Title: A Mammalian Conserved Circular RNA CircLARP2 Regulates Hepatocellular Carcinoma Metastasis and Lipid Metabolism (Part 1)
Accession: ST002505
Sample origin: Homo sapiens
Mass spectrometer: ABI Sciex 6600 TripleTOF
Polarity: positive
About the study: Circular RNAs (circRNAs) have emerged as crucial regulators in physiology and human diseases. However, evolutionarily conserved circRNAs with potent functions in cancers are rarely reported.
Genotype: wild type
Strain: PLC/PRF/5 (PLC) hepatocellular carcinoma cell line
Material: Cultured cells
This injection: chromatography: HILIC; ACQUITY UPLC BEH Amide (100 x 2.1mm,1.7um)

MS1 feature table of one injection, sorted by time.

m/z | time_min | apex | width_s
383.330 | 17.96 | 2.9e6 | 145
885.754 | 17.96 | 2.7e6 | 6
265.252 | 17.96 | 2.2e6 | 3
732.553 | 17.96 | 2.2e6 | 4
256.263 | 17.96 | 2.0e6 | 4
682.649 | 17.97 | 5.4e6 | 8
962.854 | 17.97 | 5.2e6 | 6
1708.610 | 17.97 | 5.1e6 | 5
1060.925 | 17.97 | 4.7e6 | 9
566.522 | 17.97 | 3.7e6 | 15
671.597 | 17.97 | 3.0e6 | 6
947.921 | 17.97 | 2.6e6 | 7
939.774 | 17.97 | 2.4e6 | 4
920.899 | 17.99 | 8.9e6 | 6
1681.591 | 17.99 | 8.9e6 | 5
313.273 | 17.99 | 6.0e6 | 15
932.900 | 17.99 | 4.2e6 | 3
998.905 | 17.99 | 2.8e6 | 9
677.549 | 17.99 | 2.4e6 | 8
798.710 | 18.00 | 2.4e7 | 5
535.508 | 18.00 | 1.4e7 | 6
617.585 | 18.00 | 1.2e7 | 9
906.885 | 18.00 | 6.7e6 | 4
895.845 | 18.00 | 6.4e6 | 7
1660.530 | 18.00 | 5.8e6 | 5
1629.563 | 18.00 | 5.7e6 | 4
936.838 | 18.00 | 3.4e6 | 3
628.536 | 18.00 | 2.1e6 | 11
793.763 | 18.01 | 2.2e7 | 4
1655.580 | 18.01 | 1.2e7 | 4
857.734 | 18.01 | 9.3e6 | 6
655.565 | 18.01 | 6.6e6 | 9
884.753 | 18.01 | 6.0e6 | 7
803.666 | 18.01 | 5.9e6 | 3
1686.547 | 18.01 | 5.8e6 | 6
509.492 | 18.01 | 5.5e6 | 5
1634.514 | 18.01 | 4.7e6 | 3
831.718 | 18.01 | 4.0e6 | 3
996.897 | 18.01 | 3.1e6 | 6
880.867 | 18.01 | 3.0e6 | 4
849.772 | 18.01 | 2.5e6 | 49
371.368 | 18.01 | 2.3e6 | 5
650.594 | 18.01 | 1.8e6 | 6
524.475 | 18.01 | 1.8e6 | 10
965.872 | 18.02 | 6.7e6 | 9
621.560 | 18.02 | 3.6e6 | 5
894.880 | 18.02 | 2.4e6 | 5
824.767 | 18.02 | 1.9e6 | 18
695.575 | 18.03 | 2.5e7 | 5
615.570 | 18.03 | 1.7e7 | 8
874.822 | 18.03 | 1.1e7 | 12
679.565 | 18.03 | 5.9e6 | 5
927.854 | 18.03 | 2.3e6 | 5
994.857 | 18.04 | 2.1e7 | 5
940.868 | 18.04 | 1.5e7 | 10
900.837 | 18.04 | 6.7e6 | 5
643.565 | 18.04 | 5.6e6 | 7
681.580 | 18.04 | 4.4e6 | 9
968.841 | 18.04 | 4.1e6 | 6
997.896 | 18.04 | 3.5e6 | 6
654.553 | 18.04 | 2.2e6 | 13
641.585 | 18.05 | 6.1e6 | 7
989.851 | 18.06 | 9.8e6 | 6
966.885 | 18.06 | 8.9e6 | 8
1042.971 | 18.06 | 6.6e6 | 5
897.826 | 18.06 | 4.8e6 | 7
685.612 | 18.07 | 2.6e7 | 5
687.627 | 18.07 | 2.1e7 | 5
1012.922 | 18.07 | 1.5e7 | 8
953.792 | 18.07 | 1.1e7 | 5
1016.956 | 18.07 | 1.0e7 | 5
941.870 | 18.07 | 9.6e6 | 10
1002.939 | 18.07 | 7.9e6 | 5
979.807 | 18.07 | 7.3e6 | 5
904.868 | 18.07 | 6.7e6 | 6
1028.956 | 18.07 | 5.5e6 | 5
923.841 | 18.07 | 3.4e6 | 8
713.643 | 18.07 | 2.7e6 | 6
993.901 | 18.07 | 2.5e6 | 12
606.583 | 18.07 | 1.8e6 | 11
969.900 | 18.07 | 1.8e6 | 6
881.792 | 18.09 | 5.8e6 | 6
269.211 | 18.09 | 3.0e6 | 200
830.764 | 18.09 | 1.8e6 | 6
603.570 | 18.10 | 2.5e7 | 6
855.776 | 18.10 | 1.1e7 | 8
990.937 | 18.10 | 6.0e6 | 6
976.920 | 18.10 | 5.5e6 | 10
927.776 | 18.10 | 4.1e6 | 5
667.601 | 18.10 | 3.0e6 | 8
950.859 | 18.10 | 2.5e6 | 5
822.753 | 18.10 | 2.1e6 | 75
547.471 | 18.10 | 2.0e6 | 9
885.786 | 18.11 | 1.2e7 | 4
902.858 | 18.11 | 1.0e7 | 7
833.794 | 18.11 | 6.9e6 | 7
967.887 | 18.11 | 6.7e6 | 7
859.810 | 18.11 | 5.5e6 | 6
949.853 | 18.11 | 1.9e6 | 4
964.921 | 18.11 | 1.9e6 | 4
1010.909 | 18.12 | 1.5e7 | 9
824.805 | 18.12 | 1.2e7 | 7
1358.268 | 18.12 | 4.2e6 | 3
632.632 | 18.12 | 3.1e6 | 5
523.507 | 18.12 | 2.7e6 | 6
550.527 | 18.12 | 2.6e6 | 6
711.628 | 18.12 | 2.4e6 | 6
680.641 | 18.12 | 1.9e6 | 4
521.456 | 18.12 | 1.9e6 | 9
537.487 | 18.12 | 1.8e6 | 7
1401.311 | 18.13 | 1.4e7 | 4
1347.264 | 18.13 | 2.0e6 | 5
807.779 | 18.14 | 2.6e6 | 4
875.788 | 18.14 | 1.9e6 | 69
235.242 | 18.14 | 1.9e6 | 4
1047.981 | 18.15 | 2.8e7 | 4
722.679 | 18.15 | 2.4e7 | 4
914.852 | 18.15 | 2.1e7 | 12
657.580 | 18.15 | 1.7e7 | 9
215.179 | 18.15 | 1.5e7 | 5
287.273 | 18.15 | 1.4e7 | 5
727.635 | 18.15 | 1.4e7 | 6
671.575 | 18.15 | 1.2e7 | 5
893.791 | 18.15 | 1.2e7 | 5
970.856 | 18.15 | 9.9e6 | 4
1380.248 | 18.15 | 9.6e6 | 5
247.241 | 18.15 | 7.9e6 | 5
1036.924 | 18.15 | 7.7e6 | 9
1062.940 | 18.15 | 7.6e6 | 7
219.210 | 18.15 | 6.0e6 | 5
697.592 | 18.15 | 6.0e6 | 5
245.226 | 18.15 | 4.3e6 | 4
563.503 | 18.15 | 4.2e6 | 6
261.257 | 18.15 | 4.1e6 | 5
240.268 | 18.15 | 3.9e6 | 4
1073.997 | 18.15 | 3.7e6 | 4
829.761 | 18.15 | 3.2e6 | 8
255.210 | 18.15 | 3.1e6 | 5
301.288 | 18.15 | 2.6e6 | 4
928.868 | 18.15 | 2.5e6 | 15
717.594 | 18.15 | 2.2e6 | 5
975.814 | 18.15 | 1.8e6 | 2
243.210 | 18.16 | 2.2e7 | 5
257.226 | 18.16 | 2.0e7 | 4
259.242 | 18.16 | 1.5e7 | 4
867.776 | 18.16 | 1.2e7 | 5
273.257 | 18.16 | 1.0e7 | 5
203.179 | 18.16 | 9.6e6 | 5
229.195 | 18.16 | 9.3e6 | 6
201.163 | 18.16 | 7.5e6 | 5
217.195 | 18.16 | 6.7e6 | 6
313.288 | 18.16 | 6.2e6 | 5
1333.256 | 18.16 | 5.7e6 | 3
268.299 | 18.16 | 5.6e6 | 5
996.873 | 18.16 | 5.6e6 | 7
1427.326 | 18.16 | 5.0e6 | 2
1088.956 | 18.16 | 4.4e6 | 5
299.273 | 18.16 | 3.9e6 | 4
367.335 | 18.16 | 3.9e6 | 11
285.257 | 18.16 | 3.8e6 | 6
1332.251 | 18.16 | 3.8e6 | 4
1022.890 | 18.16 | 3.6e6 | 13
205.195 | 18.16 | 3.5e6 | 5
919.806 | 18.16 | 3.4e6 | 10
679.637 | 18.16 | 3.2e6 | 4
737.695 | 18.16 | 3.1e6 | 5
723.606 | 18.16 | 2.8e6 | 4
1407.268 | 18.16 | 2.4e6 | 5
593.547 | 18.16 | 2.3e6 | 10
629.585 | 18.16 | 2.1e6 | 6
207.210 | 18.16 | 1.9e6 | 5
748.695 | 18.17 | 2.3e7 | 5
1323.263 | 18.17 | 1.7e7 | 4
670.648 | 18.17 | 1.2e7 | 4
1354.233 | 18.17 | 8.6e6 | 4
327.304 | 18.17 | 2.4e6 | 5
944.847 | 18.17 | 2.1e6 | 5
1021.966 | 18.17 | 1.9e6 | 3
998.911 | 18.18 | 1.5e7 | 7
753.651 | 18.18 | 1.4e7 | 4
774.710 | 18.18 | 1.3e7 | 5
673.612 | 18.18 | 1.1e7 | 5
977.850 | 18.18 | 9.4e6 | 5
894.845 | 18.18 | 7.6e6 | 6
1037.928 | 18.18 | 6.0e6 | 9
675.600 | 18.18 | 5.6e6 | 4
589.518 | 18.18 | 4.5e6 | 7
621.581 | 18.18 | 3.2e6 | 4
1064.950 | 18.18 | 2.9e6 | 6
992.897 | 18.18 | 2.7e6 | 11
852.794 | 18.18 | 1.9e6 | 8
951.833 | 18.19 | 1.3e7 | 4
647.597 | 18.19 | 1.2e7 | 6
779.666 | 18.19 | 9.5e6 | 4
1328.218 | 18.19 | 5.4e6 | 4
925.816 | 18.19 | 4.8e6 | 4
645.580 | 18.19 | 4.2e6 | 9
990.886 | 18.19 | 2.9e6 | 4
1026.937 | 18.19 | 2.7e6 | 6
664.456 | 18.19 | 2.5e6 | 179
733.612 | 18.19 | 2.2e6 | 6
683.596 | 18.19 | 2.2e6 | 8
873.826 | 18.21 | 1.9e7 | 5
800.726 | 18.21 | 1.2e7 | 6
921.822 | 18.21 | 9.0e6 | 6
805.682 | 18.21 | 7.0e6 | 4
942.883 | 18.21 | 6.1e6 | 17
911.781 | 18.21 | 4.1e6 | 3
535.508 | 18.21 | 3.3e6 | 8
1024.923 | 18.21 | 1.9e6 | 5
944.899 | 18.22 | 1.0e7 | 5
643.601 | 18.22 | 7.9e6 | 6
899.842 | 18.22 | 6.1e6 | 6
383.366 | 18.22 | 4.2e6 | 8
645.614 | 18.22 | 3.7e6 | 6
620.568 | 18.22 | 2.3e6 | 10
279.231 | 18.22 | 1.9e6 | 206
885.765 | 18.23 | 9.4e6 | 5
948.932 | 18.23 | 6.9e6 | 3
934.917 | 18.23 | 5.7e6 | 3
1716.595 | 18.23 | 3.6e6 | 3
1711.638 | 18.23 | 3.2e6 | 3
1690.581 | 18.23 | 2.9e6 | 3
908.898 | 18.23 | 2.5e6 | 3
859.750 | 18.23 | 2.4e6 | 5
561.523 | 18.23 | 2.1e6 | 9
1685.623 | 18.23 | 2.1e6 | 3
826.741 | 18.24 | 2.8e7 | 5
821.794 | 18.24 | 1.6e7 | 4
943.884 | 18.24 | 4.8e6 | 14
1023.892 | 18.24 | 3.4e6 | 11
922.915 | 18.24 | 2.9e6 | 4
621.558 | 18.25 | 2.2e7 | 5
831.697 | 18.25 | 7.7e6 | 5
695.575 | 18.25 | 3.3e6 | 5
595.543 | 18.26 | 6.0e6 | 5
736.695 | 18.26 | 1.8e6 | 5
710.679 | 18.26 | 1.8e6 | 6
899.781 | 18.28 | 2.8e6 | 6
713.642 | 18.28 | 1.2e7 | 6
1040.955 | 18.28 | 9.8e6 | 7
715.660 | 18.28 | 9.1e6 | 6
1071.003 | 18.28 | 8.8e6 | 4
1017.882 | 18.28 | 7.9e6 | 7
1007.838 | 18.28 | 7.8e6 | 6
647.573 | 18.28 | 7.0e6 | 6
1056.986 | 18.28 | 5.6e6 | 5
633.580 | 18.30 | 2.0e7 | 11
981.823 | 18.30 | 1.0e7 | 6
1044.986 | 18.30 | 8.9e6 | 5
1030.970 | 18.30 | 6.9e6 | 8
673.589 | 18.30 | 4.8e6 | 9
969.887 | 18.30 | 4.0e6 | 6
995.914 | 18.30 | 2.4e6 | 9
1033.847 | 18.30 | 2.2e6 | 6
686.615 | 18.30 | 2.0e6 | 9
1018.969 | 18.31 | 4.7e6 | 5
632.604 | 18.31 | 3.0e6 | 6
887.841 | 18.31 | 1.8e6 | 4
635.597 | 18.32 | 2.6e7 | 4
605.585 | 18.32 | 2.5e7 | 6
878.852 | 18.32 | 1.9e7 | 6
659.596 | 18.32 | 1.7e7 | 10
607.565 | 18.32 | 1.4e7 | 6
904.870 | 18.32 | 9.4e6 | 6
631.601 | 18.32 | 4.5e6 | 6
930.888 | 18.32 | 4.5e6 | 6
955.807 | 18.32 | 4.5e6 | 6
909.822 | 18.32 | 2.4e6 | 6
932.901 | 18.32 | 2.3e6 | 4
699.605 | 18.32 | 2.0e6 | 5
579.570 | 18.34 | 1.8e7 | 6
549.487 | 18.34 | 1.3e7 | 6
1038.940 | 18.34 | 9.0e6 | 8
883.807 | 18.34 | 8.5e6 | 5
906.886 | 18.34 | 7.3e6 | 7
913.818 | 18.34 | 7.2e6 | 4
1024.904 | 18.34 | 5.8e6 | 6
852.836 | 18.34 | 5.6e6 | 6
577.554 | 18.34 | 4.4e6 | 6
998.889 | 18.34 | 4.3e6 | 6
685.612 | 18.34 | 4.3e6 | 11
725.621 | 18.34 | 3.0e6 | 6
994.917 | 18.34 | 2.4e6 | 8
861.825 | 18.34 | 2.3e6 | 6
933.906 | 18.34 | 2.2e6 | 4
1090.971 | 18.35 | 3.8e6 | 6
857.792 | 18.35 | 2.9e6 | 6
1050.920 | 18.35 | 2.3e6 | 4
1116.988 | 18.35 | 2.0e6 | 6
921.820 | 18.36 | 5.3e6 | 4
1064.955 | 18.36 | 4.9e6 | 9
591.534 | 18.36 | 4.1e6 | 7
874.783 | 18.36 | 2.9e6 | 84
1028.955 | 18.37 | 1.1e7 | 6
1005.880 | 18.37 | 1.0e7 | 5
671.575 | 18.37 | 1.8e6 | 5
995.838 | 18.37 | 1.8e6 | 5
701.643 | 18.38 | 1.3e7 | 5
979.865 | 18.38 | 1.2e7 | 5
1463.332 | 18.38 | 9.8e6 | 4
1026.943 | 18.38 | 7.6e6 | 6
1462.327 | 18.38 | 5.6e6 | 4
635.575 | 18.38 | 5.3e6 | 3
733.685 | 18.38 | 3.4e6 | 5
1212.988 | 18.38 | 2.7e6 | 3
609.559 | 18.38 | 2.5e6 | 5
1488.343 | 18.38 | 2.0e6 | 3
771.640 | 18.38 | 1.8e6 | 4
1457.373 | 18.39 | 2.3e7 | 4
675.628 | 18.39 | 1.3e7 | 5
287.273 | 18.39 | 6.6e6 | 6
1483.389 | 18.39 | 6.3e6 | 4
1102.028 | 18.39 | 5.7e6 | 5
589.518 | 18.39 | 3.7e6 | 5
1018.914 | 18.39 | 3.5e6 | 3
219.210 | 18.39 | 2.9e6 | 6
245.226 | 18.39 | 1.8e6 | 7
645.617 | 18.40 | 2.2e7 | 6
1076.013 | 18.40 | 1.4e7 | 5
946.913 | 18.40 | 1.1e7 | 6
1436.311 | 18.40 | 8.3e6 | 6
924.842 | 18.40 | 7.1e6 | 5
901.856 | 18.40 | 5.5e6 | 5
233.226 | 18.40 | 4.4e6 | 6
229.195 | 18.40 | 4.3e6 | 6
673.646 | 18.40 | 2.9e6 | 5
671.632 | 18.40 | 2.4e6 | 5
1020.926 | 18.40 | 2.2e6 | 4
1283.065 | 18.40 | 2.2e6 | 4
563.539 | 18.42 | 2.0e7 | 6
944.899 | 18.42 | 1.4e7 | 6
243.210 | 18.42 | 9.6e6 | 6
257.226 | 18.42 | 8.1e6 | 6
922.875 | 18.42 | 8.0e6 | 3
215.179 | 18.42 | 7.2e6 | 6
259.241 | 18.42 | 6.5e6 | 5
201.163 | 18.42 | 4.6e6 | 6
273.257 | 18.42 | 4.2e6 | 5
203.179 | 18.42 | 4.0e6 | 6
247.241 | 18.42 | 3.9e6 | 3
217.195 | 18.42 | 3.2e6 | 6
217.107 | 18.42 | 2.8e6 | 181
313.288 | 18.42 | 2.7e6 | 5
563.503 | 18.42 | 2.7e6 | 6
707.669 | 18.42 | 2.1e6 | 5
973.934 | 18.42 | 1.9e6 | 5
261.257 | 18.42 | 1.9e6 | 6
535.508 | 18.42 | 1.8e6 | 6
776.726 | 18.43 | 9.3e6 | 4
1410.296 | 18.43 | 3.1e6 | 3
992.898 | 18.43 | 2.7e6 | 3
897.822 | 18.44 | 2.1e7 | 5
537.523 | 18.44 | 1.6e7 | 6
1405.341 | 18.44 | 1.1e7 | 3
647.631 | 18.44 | 1.0e7 | 6
875.840 | 18.44 | 8.2e6 | 5
781.682 | 18.44 | 6.8e6 | 5
970.914 | 18.44 | 2.7e6 | 16
913.797 | 18.44 | 2.7e6 | 5
802.741 | 18.44 | 2.5e6 | 3
735.628 | 18.44 | 2.2e6 | 6
1379.327 | 18.44 | 1.9e6 | 3
866.851 | 18.45 | 2.3e7 | 4
950.881 | 18.45 | 1.8e7 | 4
953.828 | 18.45 | 1.3e7 | 4
828.758 | 18.45 | 1.1e7 | 4
871.807 | 18.45 | 8.3e6 | 4
833.712 | 18.45 | 4.0e6 | 4
849.825 | 18.45 | 4.0e6 | 4
677.619 | 18.45 | 2.6e6 | 5
1655.533 | 18.45 | 2.3e6 | 3
1629.519 | 18.45 | 1.8e6 | 3
1019.896 | 18.46 | 2.7e7 | 5
367.335 | 18.46 | 8.6e6 | 9
1099.036 | 18.46 | 3.9e6 | 5
1085.020 | 18.46 | 3.6e6 | 5
383.366 | 18.46 | 2.9e6 | 8
1040.956 | 18.47 | 2.0e7 | 7
922.855 | 18.47 | 1.6e7 | 5
927.812 | 18.47 | 7.5e6 | 5
688.631 | 18.47 | 6.6e6 | 9
1035.871 | 18.47 | 5.0e6 | 6
1045.911 | 18.47 | 2.2e6 | 4
997.932 | 18.47 | 2.1e6 | 13
676.608 | 18.47 | 2.0e6 | 6
741.674 | 18.47 | 1.9e6 | 6
854.773 | 18.49 | 2.3e7 | 5
675.604 | 18.49 | 2.6e6 | 6
1066.971 | 18.49 | 2.6e6 | 11
859.729 | 18.50 | 7.7e6 | 6
1073.018 | 18.50 | 6.9e6 | 7
1059.002 | 18.50 | 5.2e6 | 7
1026.921 | 18.50 | 2.2e6 | 7
1009.854 | 18.51 | 8.5e6 | 7
932.902 | 18.51 | 3.4e6 | 6
381.351 | 18.51 | 2.2e6 | 7
941.850 | 18.53 | 7.0e6 | 4
633.616 | 18.53 | 6.9e6 | 6
1047.000 | 18.53 | 5.7e6 | 5
